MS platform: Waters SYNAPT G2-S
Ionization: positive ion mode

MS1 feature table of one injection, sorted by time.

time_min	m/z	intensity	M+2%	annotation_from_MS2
5.49	363.104	3.0e3	-
5.57	151.076	2.1e4	-
5.57	247.133	8.6e3	-
5.63	473.199	4.2e3	-
5.63	267.121	4.0e3	-
5.71	374.254	1.4e4	-
5.71	328.212	8.8e3	-
5.71	407.167	8.3e3	-
5.82	286.202	9.6e4	-
5.82	303.086	1.7e4	-
5.82	247.097	1.1e4	-
5.82	308.184	9.1e3	-
5.82	130.050	4.1e3	-
5.82	227.128	3.9e3	-
5.82	125.097	3.8e3	-
5.90	276.160	2.4e4	-
5.90	501.229	1.3e4	-
5.90	421.147	4.0e3	-
5.96	369.152	2.0e4	-
5.96	450.176	1.9e4	-	C22H28NO9+
5.96	298.201	7.1e3	-
5.96	372.238	5.1e3	-
5.96	365.192	4.0e3	-
5.96	499.213	3.5e3	-
5.96	425.142	3.3e3	-
6.04	330.228	1.5e5	-
6.04	288.217	9.3e4	-
6.04	165.091	4.8e3	-
6.04	247.133	4.6e3	-
6.04	229.123	4.5e3	-
6.04	342.133	4.2e3	-
6.04	201.128	3.9e3	-
6.04	203.107	3.9e3	-
6.04	435.162	3.5e3	-
6.04	151.076	3.1e3	-
6.10	455.224	1.8e4	-
6.10	455.188	1.4e4	-
6.10	478.170	1.0e4	-
6.10	435.199	9.7e3	-
6.10	273.110	5.7e3	-
6.10	167.107	4.8e3	-
6.10	204.087	4.4e3	-
6.10	201.164	3.8e3	-
6.10	427.157	3.5e3	-
6.18	310.202	2.2e6	-
6.18	464.191	1.3e6	-	C23H30NO9+
6.18	565.261	1.7e5	-	C27H42NaO11+
6.18	331.228	1.4e5	-
6.18	251.128	5.6e4	-
6.18	145.065	4.8e4	-
6.18	347.222	4.8e4	-
6.18	486.173	4.8e4	-
6.18	271.206	3.7e4	-
6.18	563.246	3.2e4	-
6.18	507.258	3.2e4	-
6.18	329.211	2.6e4	-
6.18	349.237	2.4e4	-
6.18	489.247	2.3e4	-
6.18	203.071	2.1e4	-
6.18	253.195	1.8e4	-
6.18	115.054	1.5e4	-
6.18	402.284	1.4e4	-
6.18	282.112	1.4e4	-
6.18	163.076	1.2e4	-
6.18	159.117	9.7e3	-
6.18	131.086	8.2e3	-
6.18	117.070	7.6e3	-
6.18	249.112	6.1e3	-
6.18	389.230	6.0e3	-
6.18	269.190	5.0e3	-
6.18	119.086	4.8e3	-
6.18	488.182	4.8e3	-
6.18	205.122	4.4e3	-
6.18	317.212	4.3e3	-
6.18	161.096	4.1e3	-
6.18	105.070	4.1e3	-
6.18	508.155	3.9e3	-
6.18	247.094	3.7e3	-
6.18	128.062	3.3e3	-
6.24	300.218	4.6e6	2	C16H30NO4+
6.24	312.217	6.9e5	2
6.24	253.143	2.1e4	-
6.24	263.126	1.9e4	-
6.24	332.185	7.6e3	-
6.24	572.302	5.4e3	-
6.24	238.181	3.3e3	-
6.30	457.204	6.0e4	10
6.30	297.168	9.9e3	-
6.30	223.170	8.6e3	-
6.30	291.120	7.1e3	-
6.30	351.141	6.2e3	-
6.30	276.160	5.9e3	-
6.30	473.173	5.7e3	-
6.30	205.159	5.6e3	-
6.30	449.178	5.4e3	-
6.30	281.173	5.1e3	-
6.30	318.210	5.1e3	-
6.30	217.032	4.3e3	-
6.30	145.102	3.9e3	-
6.30	399.201	3.5e3	-
